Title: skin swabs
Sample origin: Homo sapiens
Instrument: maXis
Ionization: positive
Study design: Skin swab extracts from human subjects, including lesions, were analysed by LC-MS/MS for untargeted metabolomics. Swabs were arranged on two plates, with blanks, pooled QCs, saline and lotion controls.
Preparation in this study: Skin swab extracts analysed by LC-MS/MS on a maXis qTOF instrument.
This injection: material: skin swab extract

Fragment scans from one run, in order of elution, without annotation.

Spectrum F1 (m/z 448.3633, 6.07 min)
```text
* 254.2461; 1000
* 255.2475; 198
* 448.3604; 278
```

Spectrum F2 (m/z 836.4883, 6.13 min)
```text
* 133.0811; 41
* 203.1036; 42
* 227.2148; 35
* 233.1894; 72
* 257.0995; 43
* 274.2214; 42
* 319.2903; 34
* 320.2900; 34
* 329.2466; 41
* 341.2643; 1000
* 342.2710; 233
* 357.2270; 61
* 360.2499; 39
* 415.2083; 41
* 417.2897; 37
* 421.2224; 962
* 421.2949; 37
* 422.2242; 118
* 422.2647; 49
* 430.3234; 39
* 437.1847; 67
* 478.2045; 37
* 490.8155; 40
* 539.0992; 33
* 540.3959; 33
* 551.3379; 44
* 595.2892; 37
* 639.3510; 40
* 680.4200; 38
* 683.9116; 39
* 737.5317; 43
* 741.4718; 33
* 755.4568; 111
* 793.3998; 39
* 823.5594; 37
* 834.5107; 34
```

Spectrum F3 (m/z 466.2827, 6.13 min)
```text
* 341.2620; 133
* 342.2629; 54
* 385.2896; 1000
* 386.2942; 218
* 421.2246; 52
```

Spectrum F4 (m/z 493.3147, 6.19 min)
```text
* 89.0577; 36
* 155.0678; 25
* 158.1010; 31
* 165.1165; 28
* 175.1308; 23
* 177.1099; 43
* 189.0413; 24
* 189.1149; 25
* 189.1464; 22
* 205.1438; 30
* 215.1754; 21
* 215.2477; 36
* 225.1580; 27
* 227.1836; 22
* 229.2175; 34
* 242.0757; 29
* 248.2213; 27
* 254.2415; 24
* 279.2209; 40
* 284.2169; 26
* 333.2119; 47
* 345.2318; 30
* 361.2970; 29
* 373.2721; 22
* 382.1930; 35
* 385.1642; 23
* 419.2155; 27
* 429.0782; 23
* 439.3758; 31
* 441.1865; 25
* 442.2095; 24
* 443.2030; 28
* 455.3458; 39
* 488.1828; 25
* 491.3075; 53
* 493.3131; 1000
```

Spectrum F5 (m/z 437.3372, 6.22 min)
```text
* 93.0643; 537
* 101.0549; 444
* 107.0889; 488
* 117.9550; 500
* 119.0811; 451
* 129.1002; 556
* 133.0854; 556
* 133.0951; 704
* 147.1152; 469
* 160.1140; 574
* 161.1322; 580
* 163.1478; 500
* 185.1215; 438
* 186.0186; 414
* 191.1757; 512
* 201.1598; 481
* 203.1764; 1000
* 226.1018; 395
* 241.2461; 469
* 245.1930; 537
* 251.1453; 556
* 265.1967; 395
* 315.2385; 451
* 341.2514; 457
* 343.2740; 426
* 355.2794; 494
* 403.3075; 543
* 409.6945; 426
* 417.2737; 395
* 419.3235; 407
* 421.3195; 401
* 422.2744; 512
* 428.7798; 519
* 435.2133; 506
* 435.2729; 407
* 437.3341; 889
```

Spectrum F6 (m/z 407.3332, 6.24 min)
```text
* 89.0569; 123
* 109.0992; 116
* 117.0926; 168
* 125.1392; 143
* 163.1187; 38
* 165.1577; 118
* 174.0708; 139
* 187.1426; 170
* 201.1266; 112
* 205.2405; 141
* 217.0281; 84
* 221.1378; 59
* 227.1989; 96
* 228.1949; 111
* 229.2166; 350
* 257.2204; 141
* 283.2069; 38
* 293.1517; 134
* 297.2310; 121
* 311.2661; 125
* 320.2198; 288
* 327.0937; 77
* 327.2106; 146
* 333.1328; 145
* 347.4268; 20
* 363.3211; 89
* 369.1658; 104
* 389.3138; 73
* 392.2070; 59
* 393.2298; 75
* 405.1766; 66
* 405.2619; 622
* 407.3331; 1000
```

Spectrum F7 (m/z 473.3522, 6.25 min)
```text
* 89.0573; 128
* 108.0907; 133
* 113.9614; 89
* 133.0997; 116
* 145.1211; 100
* 163.1460; 152
* 171.1174; 96
* 177.1099; 199
* 184.1778; 91
* 189.1596; 88
* 201.1607; 99
* 203.1806; 100
* 205.1152; 103
* 221.1379; 99
* 227.1977; 1000
* 232.1360; 100
* 233.0735; 105
* 237.1112; 93
* 249.1821; 95
* 251.1987; 107
* 255.0751; 124
* 291.2139; 90
* 305.1780; 114
* 359.2057; 97
* 389.3110; 106
* 411.1759; 106
* 421.3134; 101
* 437.3077; 88
* 437.3497; 94
* 438.3465; 100
* 455.3580; 144
* 456.3536; 123
* 457.3553; 91
* 470.3023; 90
* 470.7162; 105
* 471.3353; 133
```

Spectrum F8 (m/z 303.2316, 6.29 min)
```text
* 107.1179; 137
* 109.1101; 171
* 110.1027; 193
* 125.1279; 211
* 135.1141; 278
* 145.0963; 129
* 147.1136; 221
* 159.1156; 163
* 173.1366; 294
* 175.1156; 151
* 177.1571; 169
* 193.1194; 276
* 194.1147; 89
* 201.1553; 64
* 202.1705; 133
* 205.1147; 177
* 206.1118; 117
* 219.1372; 197
* 232.2134; 157
* 257.2244; 1000
* 284.2063; 191
* 285.1762; 111
* 285.2142; 131
* 286.2147; 105
* 286.2572; 165
* 301.1415; 978
```

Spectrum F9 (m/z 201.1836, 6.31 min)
```text
* 75.0417; 55
* 89.0577; 176
* 90.0525; 38
* 103.0748; 261
* 109.0984; 124
* 117.0872; 62
* 131.1049; 107
* 159.1203; 86
* 176.9846; 74
* 183.0969; 75
* 183.1685; 53
* 201.1820; 1000
```

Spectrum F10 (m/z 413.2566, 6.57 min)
```text
* 85.0902; 44
* 89.0574; 60
* 103.0642; 80
* 119.0851; 91
* 122.0656; 60
* 127.1165; 77
* 133.0827; 195
* 151.0936; 406
* 151.1130; 135
* 153.0908; 69
* 165.0835; 73
* 167.1083; 41
* 183.0800; 62
* 191.1381; 49
* 202.0945; 68
* 209.1595; 63
* 217.1031; 84
* 221.1224; 95
* 240.2350; 63
* 250.1631; 65
* 263.1883; 56
* 264.1521; 58
* 270.1429; 85
* 271.1524; 223
* 272.1499; 71
* 294.2393; 71
* 313.2213; 43
* 315.2680; 74
* 333.2967; 1000
* 334.3036; 225
* 335.2792; 57
* 352.1748; 54
* 353.1932; 56
* 380.3922; 43
* 395.1573; 87
* 397.2907; 228
```

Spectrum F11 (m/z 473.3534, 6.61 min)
```text
* 96.0837; 126
* 97.0947; 161
* 109.1035; 162
* 119.0944; 156
* 121.0994; 357
* 124.0733; 191
* 127.0742; 123
* 133.0818; 203
* 163.1449; 210
* 165.1230; 131
* 165.1602; 140
* 178.1119; 122
* 179.1013; 149
* 185.1491; 128
* 191.1796; 263
* 203.1773; 141
* 205.1933; 221
* 219.2109; 216
* 220.2165; 122
* 223.1574; 125
* 233.1935; 155
* 242.7869; 117
* 273.2124; 129
* 282.1637; 119
* 331.1931; 231
* 377.2684; 131
* 377.3217; 1000
* 378.3279; 195
* 394.3511; 390
* 395.3451; 162
* 411.1519; 221
* 427.3584; 249
* 455.3511; 308
* 456.4689; 120
* 457.3609; 186
* 471.3047; 137
```

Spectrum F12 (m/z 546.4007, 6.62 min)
```text
* 101.0721; 559
* 110.0341; 393
* 117.0532; 345
* 133.0855; 843
* 145.1173; 358
* 174.9771; 389
* 191.1034; 354
* 193.1260; 380
* 224.0622; 266
* 225.1628; 306
* 245.1372; 362
* 269.1229; 380
* 271.1542; 319
* 271.2627; 327
* 283.1801; 310
* 291.2218; 712
* 297.1613; 323
* 329.2102; 349
* 330.2153; 367
* 335.2560; 258
* 361.1876; 266
* 377.2137; 288
* 410.2769; 271
* 422.3709; 437
* 422.4236; 376
* 429.2137; 489
* 465.1540; 275
* 495.2302; 288
* 507.1522; 327
* 507.8064; 327
* 525.1774; 358
* 529.3773; 1000
* 530.3790; 860
* 543.3470; 266
* 543.3885; 541
* 544.3650; 292
```

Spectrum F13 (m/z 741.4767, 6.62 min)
```text
* 117.0881; 11
* 147.1085; 12
* 177.1115; 18
* 183.1174; 12
* 212.2410; 10
* 230.2246; 17
* 240.2198; 10
* 258.1262; 11
* 271.1497; 15
* 278.7045; 18
* 280.1779; 12
* 291.2089; 10
* 306.2502; 17
* 331.1716; 10
* 345.2304; 12
* 348.1598; 10
* 353.2459; 11
* 375.1962; 20
* 383.1767; 22
* 385.1707; 16
* 391.2026; 11
* 395.2540; 12
* 440.2618; 13
* 490.5884; 11
* 525.3251; 11
* 613.0410; 13
* 639.4438; 16
* 641.3470; 10
* 642.1794; 10
* 720.5056; 10
* 737.5176; 33
* 738.5196; 18
* 739.3890; 16
* 739.4391; 11
* 739.4742; 19
* 741.4753; 1000
```

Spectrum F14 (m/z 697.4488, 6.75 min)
```text
* 89.0566; 27
* 175.0912; 35
* 177.1074; 35
* 189.1083; 25
* 191.1259; 27
* 193.0560; 26
* 199.1324; 19
* 203.1615; 18
* 204.0654; 21
* 227.1233; 24
* 243.1398; 21
* 249.0453; 20
* 256.1167; 24
* 327.2089; 32
* 331.1751; 32
* 386.1133; 26
* 391.1858; 24
* 402.2429; 20
* 405.2298; 20
* 429.1019; 23
* 473.8978; 20
* 515.2645; 27
* 517.0562; 19
* 576.4260; 23
* 597.3169; 33
* 612.3455; 18
* 619.4418; 31
* 641.2390; 24
* 656.4628; 24
* 667.4179; 21
* 679.4847; 20
* 694.3294; 20
* 694.4953; 26
* 694.9197; 27
* 695.4473; 38
* 697.4474; 1000
```

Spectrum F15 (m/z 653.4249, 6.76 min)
```text
* 89.0598; 28
* 117.0893; 20
* 199.0941; 17
* 228.1286; 16
* 229.2156; 20
* 244.2287; 20
* 256.1776; 19
* 259.1803; 19
* 298.2763; 18
* 302.7505; 17
* 303.1926; 21
* 347.1644; 16
* 355.1897; 18
* 360.2129; 17
* 371.2447; 15
* 385.1013; 17
* 391.1867; 18
* 414.2706; 15
* 437.3482; 17
* 442.3418; 15
* 456.3162; 17
* 487.3390; 19
* 519.9348; 16
* 531.3882; 65
* 532.4099; 18
* 553.2922; 34
* 555.4634; 18
* 567.3222; 16
* 570.4500; 27
* 571.4371; 20
* 575.4085; 127
* 576.4158; 21
* 650.3456; 15
* 650.4122; 23
* 651.2911; 16
* 653.4185; 1000
```

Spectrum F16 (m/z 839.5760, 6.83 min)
```text
* 87.0440; 43
* 131.0691; 52
* 161.1223; 39
* 174.0668; 84
* 175.1111; 55
* 178.1124; 61
* 213.1221; 43
* 229.2216; 45
* 252.9973; 47
* 254.2468; 42
* 333.1920; 40
* 358.7589; 55
* 365.2722; 42
* 366.2193; 43
* 383.2436; 58
* 419.7346; 42
* 425.2061; 61
* 427.2062; 84
* 459.8489; 43
* 483.2969; 42
* 531.3672; 42
* 537.2445; 64
* 554.5894; 48
* 595.3231; 42
* 614.3341; 61
* 715.1916; 61
* 734.2264; 64
* 746.5773; 62
* 751.5330; 51
* 752.5245; 41
* 808.0293; 93
* 835.5625; 51
* 835.6296; 56
* 836.5512; 62
* 837.5470; 353
* 839.5699; 1000
```

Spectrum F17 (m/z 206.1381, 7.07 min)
```text
* 122.0649; 75
* 162.0608; 96
* 170.1181; 123
* 188.1252; 126
* 206.1351; 1000
```

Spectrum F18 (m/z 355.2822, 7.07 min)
```text
* 100.0599; 14
* 101.0380; 14
* 113.0758; 38
* 123.1209; 11
* 129.0868; 18
* 131.0859; 9
* 148.1004; 7
* 171.0046; 9
* 195.9802; 10
* 246.2272; 11
* 253.2807; 6
* 264.2321; 11
* 265.0959; 10
* 289.2319; 8
* 313.2794; 7
* 314.2989; 12
* 316.2961; 8
* 321.2811; 9
* 331.2605; 13
* 331.3000; 81
* 332.2940; 17
* 333.2690; 9
* 333.3131; 7
* 338.3463; 7
* 351.3122; 13
* 355.2791; 1000
```

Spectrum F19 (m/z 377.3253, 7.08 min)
```text
* 89.0611; 70
* 123.1160; 69
* 133.0811; 151
* 151.0948; 91
* 195.1219; 330
* 247.1512; 77
* 271.2657; 53
* 295.2547; 66
* 316.1364; 132
* 353.2236; 26
* 377.3200; 1000
```

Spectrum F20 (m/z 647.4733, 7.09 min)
```text
* 101.0899; 27
* 103.0725; 15
* 119.0677; 18
* 133.0813; 15
* 243.1642; 17
* 307.1708; 13
* 308.1550; 12
* 331.1299; 13
* 353.2474; 11
* 364.3072; 17
* 397.2393; 16
* 413.3233; 22
* 419.2470; 14
* 445.2643; 12
* 449.2123; 11
* 452.1148; 12
* 460.7980; 29
* 505.2878; 10
* 511.3431; 12
* 515.2647; 22
* 529.3947; 23
* 542.3237; 15
* 562.4113; 12
* 567.2413; 16
* 567.4592; 11
* 628.5009; 11
* 644.0775; 19
* 644.4216; 14
* 644.5257; 24
* 645.4260; 24
* 647.4669; 1000
```

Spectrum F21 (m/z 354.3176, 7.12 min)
```text
* 113.0790; 162
* 115.0750; 70
* 135.0823; 60
* 166.0920; 22
* 207.1089; 63
* 235.0562; 43
* 254.2267; 22
* 289.2636; 44
* 293.2608; 32
* 312.1582; 55
* 314.2900; 27
* 331.3066; 492
* 332.3072; 144
* 333.2936; 61
* 334.2883; 70
* 334.9836; 16
* 335.1171; 73
* 335.9075; 54
* 338.3000; 45
* 338.3349; 81
* 342.7314; 32
* 354.3151; 1000
```

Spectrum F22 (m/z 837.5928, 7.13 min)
```text
* 129.0729; 12
* 173.0843; 20
* 217.1243; 18
* 219.1754; 14
* 228.1295; 13
* 243.2019; 13
* 245.1360; 14
* 292.8970; 12
* 364.6612; 12
* 383.2026; 13
* 396.8647; 13
* 397.1955; 13
* 401.2221; 15
* 417.2117; 13
* 421.0591; 14
* 451.1204; 12
* 471.3285; 16
* 477.2868; 17
* 486.2420; 16
* 510.0949; 13
* 513.2357; 13
* 537.1110; 13
* 538.3970; 16
* 559.2804; 14
* 561.2795; 14
* 641.1881; 13
* 678.4716; 12
* 723.4650; 19
* 734.7756; 14
* 738.5258; 11
* 742.9555; 13
* 757.3337; 11
* 765.5157; 21
* 835.5810; 157
* 835.6479; 37
* 837.5879; 1000
```

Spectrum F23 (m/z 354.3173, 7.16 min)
```text
* 77.0022; 103
* 90.0549; 67
* 121.0948; 125
* 128.9833; 162
* 130.0791; 87
* 145.0890; 43
* 187.0048; 86
* 189.9438; 86
* 199.0263; 86
* 218.0536; 66
* 225.2030; 52
* 242.0654; 127
* 255.0807; 66
* 265.2531; 85
* 277.2123; 76
* 293.1771; 79
* 293.2220; 87
* 293.2946; 114
* 309.1178; 86
* 311.2766; 104
* 313.2995; 105
* 313.3569; 79
* 314.2888; 157
* 331.3002; 1000
* 331.7429; 37
* 332.3082; 81
* 333.2969; 85
* 338.3343; 94
* 352.2580; 76
* 352.3224; 62
* 352.3647; 34
* 354.3132; 649
```

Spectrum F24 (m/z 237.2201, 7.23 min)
```text
* 81.0699; 46
* 93.0646; 64
* 95.0845; 260
* 97.0610; 16
* 112.0776; 53
* 121.1007; 118
* 122.1024; 46
* 123.1159; 45
* 127.1099; 65
* 137.1265; 93
* 137.1553; 24
* 149.0539; 52
* 149.1289; 77
* 163.1461; 113
* 177.1538; 41
* 181.1514; 65
* 187.1109; 12
* 219.2111; 196
* 221.0982; 63
* 237.2173; 1000
```

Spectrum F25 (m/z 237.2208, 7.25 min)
```text
* 83.0836; 515
* 85.0983; 379
* 105.0422; 515
* 107.0825; 598
* 111.0794; 615
* 138.9852; 260
* 139.1459; 532
* 163.1442; 473
* 195.1090; 314
* 219.2097; 1000
* 220.2083; 521
* 220.9044; 692
```

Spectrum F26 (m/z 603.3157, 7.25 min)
```text
* 86.1020; 53
* 91.0757; 51
* 103.0743; 51
* 117.0918; 69
* 133.0827; 69
* 152.0823; 65
* 175.0959; 44
* 177.1138; 51
* 195.1116; 41
* 229.1933; 50
* 243.1172; 49
* 265.1031; 42
* 265.1692; 42
* 281.1874; 50
* 285.2771; 97
* 313.1765; 50
* 315.2285; 46
* 403.2320; 39
* 433.2514; 44
* 435.2231; 66
* 439.3458; 50
* 483.3545; 49
* 521.2888; 44
* 523.4182; 1000
* 524.4249; 126
* 525.4265; 79
* 538.7822; 62
* 541.4311; 43
* 543.3860; 47
* 544.3093; 42
* 545.3322; 40
* 577.3780; 43
* 585.4082; 56
* 600.3076; 44
* 601.4319; 158
* 603.3118; 971
```

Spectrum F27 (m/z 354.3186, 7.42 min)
```text
* 98.9828; 94
* 101.0404; 156
* 109.0975; 140
* 113.0735; 138
* 118.0832; 34
* 121.0673; 187
* 141.0894; 81
* 147.0837; 165
* 179.1832; 140
* 195.1118; 156
* 216.1454; 151
* 225.1304; 101
* 228.1295; 91
* 229.1334; 52
* 229.1895; 39
* 253.2412; 70
* 285.2624; 94
* 300.0217; 81
* 313.2932; 145
* 315.2893; 88
* 331.3058; 1000
* 332.3060; 401
* 332.4126; 112
* 335.2954; 72
* 336.2765; 94
* 336.3083; 116
* 349.3220; 106
* 352.2773; 158
* 354.3163; 858
```

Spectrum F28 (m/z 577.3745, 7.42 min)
```text
* 89.0631; 84
* 113.0579; 73
* 117.0924; 63
* 130.1006; 64
* 138.1337; 69
* 194.0777; 48
* 237.0753; 55
* 251.2005; 70
* 273.2383; 67
* 275.1520; 52
* 287.1180; 43
* 288.9095; 54
* 298.3465; 53
* 301.2784; 116
* 319.2208; 43
* 320.1859; 67
* 325.2509; 51
* 377.2680; 50
* 409.2917; 52
* 411.1836; 47
* 435.1973; 49
* 479.1306; 45
* 491.2834; 59
* 498.3087; 66
* 501.3566; 48
* 547.3518; 62
* 563.1202; 65
* 573.9141; 63
* 574.9429; 114
* 575.0038; 51
* 575.0453; 51
* 575.2545; 49
* 575.3370; 108
* 575.3959; 131
* 575.8611; 52
* 577.3703; 1000
```

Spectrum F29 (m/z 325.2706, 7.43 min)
```text
* 144.1066; 47
* 163.1431; 44
* 165.1202; 42
* 268.2501; 34
* 303.8299; 25
* 306.2653; 40
* 323.3171; 37
* 325.2693; 1000
```

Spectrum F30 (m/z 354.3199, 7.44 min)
```text
* 97.0425; 84
* 97.0578; 132
* 97.0986; 112
* 99.0595; 195
* 120.0410; 24
* 122.0574; 60
* 127.0949; 141
* 129.0675; 67
* 131.0867; 143
* 136.0857; 113
* 161.0964; 99
* 175.1479; 116
* 191.0876; 112
* 289.2705; 102
* 295.2810; 98
* 310.3433; 123
* 313.2885; 417
* 314.2874; 95
* 331.2996; 588
* 331.3642; 80
* 332.2952; 97
* 333.3017; 129
* 334.6864; 101
* 349.3147; 94
* 350.3194; 38
* 352.3456; 99
* 354.3149; 1000
```

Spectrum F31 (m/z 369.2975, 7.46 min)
```text
* 103.0696; 617
* 186.1190; 444
* 226.0241; 383
* 233.0672; 216
* 259.2394; 222
* 268.2190; 438
* 277.2492; 444
* 281.2827; 321
* 345.2400; 1000
* 351.1933; 395
* 367.2719; 241
```

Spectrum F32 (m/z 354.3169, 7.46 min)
```text
* 89.0366; 52
* 97.0743; 68
* 99.0697; 107
* 101.0402; 62
* 113.0202; 59
* 113.0748; 127
* 125.0794; 30
* 131.0843; 67
* 139.1439; 48
* 147.0820; 76
* 223.2059; 56
* 235.2378; 34
* 239.2251; 52
* 251.2664; 50
* 261.2243; 51
* 293.1380; 56
* 295.2818; 66
* 313.2888; 257
* 313.3438; 52
* 314.2977; 166
* 317.2702; 52
* 331.2989; 880
* 332.1782; 38
* 332.3163; 146
* 333.2972; 52
* 334.3055; 66
* 354.3166; 1000
```

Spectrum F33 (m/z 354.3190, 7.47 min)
```text
* 99.0613; 90
* 99.1039; 32
* 104.0627; 50
* 111.0630; 43
* 113.1294; 50
* 132.0950; 57
* 140.0649; 47
* 141.1097; 31
* 147.0953; 33
* 154.1053; 90
* 185.8896; 36
* 219.1758; 31
* 225.2569; 38
* 242.1489; 36
* 245.2222; 34
* 266.0636; 28
* 313.2896; 115
* 314.2907; 23
* 317.2121; 45
* 331.2373; 41
* 331.3013; 458
* 331.3466; 56
* 332.3005; 159
* 333.3098; 70
* 350.3104; 32
* 354.3184; 1000
```

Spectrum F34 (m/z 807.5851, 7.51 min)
```text
* 145.1275; 29
* 185.1298; 35
* 229.1424; 27
* 233.0266; 22
* 263.1873; 18
* 285.1647; 33
* 306.1707; 25
* 365.3075; 33
* 372.1941; 19
* 374.2294; 31
* 385.2989; 22
* 427.3411; 26
* 485.2535; 33
* 511.4126; 35
* 531.2984; 33
* 557.3781; 23
* 562.3812; 34
* 605.1951; 22
* 636.3980; 22
* 669.5081; 26
* 692.4904; 20
* 710.6778; 17
* 724.5001; 35
* 724.9532; 23
* 746.2651; 19
* 754.4680; 31
* 783.4708; 30
* 788.0257; 17
* 803.6349; 21
* 804.5141; 39
* 804.5591; 27
* 804.6362; 35
* 805.0148; 37
* 805.4525; 29
* 805.5667; 77
* 807.5809; 1000
```

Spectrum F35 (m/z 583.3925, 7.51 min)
```text
* 103.0732; 61
* 131.1511; 48
* 133.0888; 62
* 145.1415; 59
* 169.1016; 44
* 193.0100; 37
* 205.1350; 58
* 207.1577; 43
* 266.1642; 42
* 279.2046; 40
* 282.2733; 40
* 282.9315; 41
* 301.2605; 40
* 330.2220; 56
* 346.3050; 48
* 349.2093; 49
* 357.2205; 48
* 381.2394; 45
* 399.2609; 58
* 426.0736; 52
* 433.3528; 45
* 464.2728; 39
* 529.2838; 46
* 537.5402; 40
* 563.5140; 44
* 564.3308; 57
* 569.3064; 40
* 572.4185; 45
* 577.5062; 46
* 579.6740; 68
* 580.3915; 70
* 580.6783; 77
* 580.8708; 49
* 580.9306; 43
* 581.7391; 38
* 583.3912; 1000
```

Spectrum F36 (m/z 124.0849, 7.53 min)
```text
* 115.9634; 56
* 124.0854; 1000
```

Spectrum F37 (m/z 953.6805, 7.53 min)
```text
* 121.1017; 34
* 161.1138; 19
* 254.8199; 20
* 288.2644; 31
* 289.2309; 20
* 327.2134; 28
* 412.6939; 17
* 428.3266; 16
* 461.2598; 19
* 485.1201; 22
* 487.2393; 24
* 495.3466; 19
* 497.2693; 56
* 507.6824; 16
* 551.2886; 18
* 619.1727; 15
* 620.3839; 15
* 660.2281; 31
* 663.3781; 17
* 674.3096; 23
* 683.4445; 18
* 716.4780; 22
* 762.6655; 17
* 783.2960; 16
* 823.6017; 39
* 901.9777; 15
* 924.1745; 23
* 925.0154; 21
* 925.3710; 17
* 938.9536; 19
* 948.7615; 22
* 949.7454; 25
* 950.7124; 27
* 951.5923; 33
* 951.6703; 37
* 953.6800; 1000
```

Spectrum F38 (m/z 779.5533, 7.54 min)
```text
* 103.0729; 13
* 189.1453; 7
* 265.1766; 8
* 282.2784; 5
* 297.2489; 7
* 299.3001; 6
* 321.2378; 9
* 339.2473; 6
* 495.2984; 16
* 497.3251; 6
* 499.3526; 10
* 545.4351; 5
* 588.3184; 8
* 693.5785; 5
* 693.9856; 12
* 694.0344; 7
* 719.1315; 5
* 739.4386; 6
* 756.0007; 8
* 758.5733; 9
* 759.6066; 6
* 760.5967; 6
* 760.8184; 5
* 775.5836; 8
* 776.5319; 6
* 776.5861; 9
* 776.6196; 9
* 776.8192; 5
* 777.4771; 8
* 777.5240; 22
* 777.5767; 12
* 779.5468; 1000
```

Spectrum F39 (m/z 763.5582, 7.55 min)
```text
* 133.0781; 30
* 189.1407; 21
* 215.1424; 17
* 219.1709; 27
* 261.1981; 20
* 272.1908; 23
* 273.1578; 17
* 281.1987; 19
* 286.2027; 17
* 293.2142; 21
* 294.2056; 22
* 305.1520; 17
* 306.0555; 23
* 307.9495; 19
* 323.7314; 31
* 327.2360; 18
* 345.2321; 23
* 347.2720; 24
* 373.2157; 18
* 389.2489; 18
* 417.2206; 23
* 470.1914; 17
* 491.3115; 17
* 509.2887; 17
* 519.3107; 22
* 529.2913; 19
* 532.6625; 25
* 561.8769; 18
* 647.4133; 17
* 675.2686; 22
* 677.4493; 19
* 722.8615; 21
* 742.3990; 20
* 759.5096; 28
* 760.4622; 21
* 763.5528; 1000
```

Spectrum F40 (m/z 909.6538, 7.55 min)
```text
* 123.0415; 10
* 133.0902; 19
* 178.1160; 27
* 227.2007; 15
* 278.1973; 15
* 385.2483; 10
* 450.3348; 13
* 451.1093; 20
* 453.9857; 12
* 455.2570; 11
* 465.2377; 12
* 467.1093; 13
* 479.3448; 24
* 489.2404; 12
* 503.3519; 20
* 508.9459; 18
* 510.2208; 19
* 544.3835; 15
* 624.4279; 13
* 638.3697; 16
* 657.3572; 13
* 716.2861; 13
* 736.5049; 14
* 749.1529; 17
* 749.4227; 14
* 749.5399; 9
* 827.0430; 9
* 854.1650; 12
* 866.5542; 11
* 878.0488; 11
* 881.9886; 17
* 894.4576; 12
* 905.7067; 20
* 906.6957; 12
* 907.5742; 31
* 909.6487; 1000
```
